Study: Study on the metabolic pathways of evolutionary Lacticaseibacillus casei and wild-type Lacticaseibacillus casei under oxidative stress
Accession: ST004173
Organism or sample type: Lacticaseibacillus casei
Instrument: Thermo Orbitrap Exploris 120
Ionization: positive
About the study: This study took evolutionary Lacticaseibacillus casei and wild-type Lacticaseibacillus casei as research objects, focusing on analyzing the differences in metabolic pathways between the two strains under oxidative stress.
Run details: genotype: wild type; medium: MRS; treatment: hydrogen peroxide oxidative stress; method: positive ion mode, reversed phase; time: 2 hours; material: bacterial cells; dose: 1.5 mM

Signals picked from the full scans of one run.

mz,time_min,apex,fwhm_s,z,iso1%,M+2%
462.238,0.65,2.6e6,3,-,-,-
339.140,0.65,2.6e6,3,-,-,-
414.046,0.65,2.4e6,4,-,-,-
163.060,0.65,2.4e6,3,-,-,-
527.913,0.65,2.3e6,3,-,-,-
390.162,0.65,7.5e6,2,1,16,-
489.193,0.65,7.4e6,2,1,12,-
138.055,0.65,7.2e6,2,-,-,-
309.129,0.65,6.6e6,4,-,-,-
279.048,0.65,5.5e6,3,-,-,-
145.050,0.65,5.1e6,4,-,-,-
259.171,0.65,4.0e6,2,2,22,-
547.198,0.65,3.8e6,2,-,-,-
353.167,0.65,3.7e6,2,-,-,-
377.130,0.65,3.4e6,3,-,-,-
356.076,0.65,2.9e6,4,-,-,-
97.028,0.65,2.6e6,4,-,-,-
294.640,0.65,2.4e6,2,-,-,-
236.113,0.65,2.4e6,2,-,-,-
140.011,0.65,1.9e6,3,-,-,-
306.049,0.66,9.6e6,2,1,10,-
367.135,0.66,6.1e6,2,1,19,-
336.140,0.66,4.9e6,3,-,-,-
512.948,0.66,4.0e6,4,-,-,-
136.043,0.66,3.2e6,2,-,-,-
146.118,0.66,2.8e6,2,-,-,-
134.081,0.66,2.8e6,3,-,-,-
448.167,0.66,1.9e6,6,-,-,-
381.079,0.66,1.3e7,2,1,16,10
292.114,0.66,8.7e6,3,1,12,-
416.225,0.66,4.2e6,2,-,-,-
127.039,0.66,4.0e6,4,-,-,-
144.066,0.66,3.9e6,4,-,-,-
218.125,0.66,3.6e6,2,-,-,-
360.150,0.66,3.3e6,3,-,-,-
207.621,0.66,2.7e6,2,-,-,-
458.187,0.66,2.4e6,2,-,-,-
577.024,0.66,2.3e6,2,-,-,-
429.936,0.66,2.1e6,4,-,-,-
249.108,0.67,9.3e6,2,1,11,-
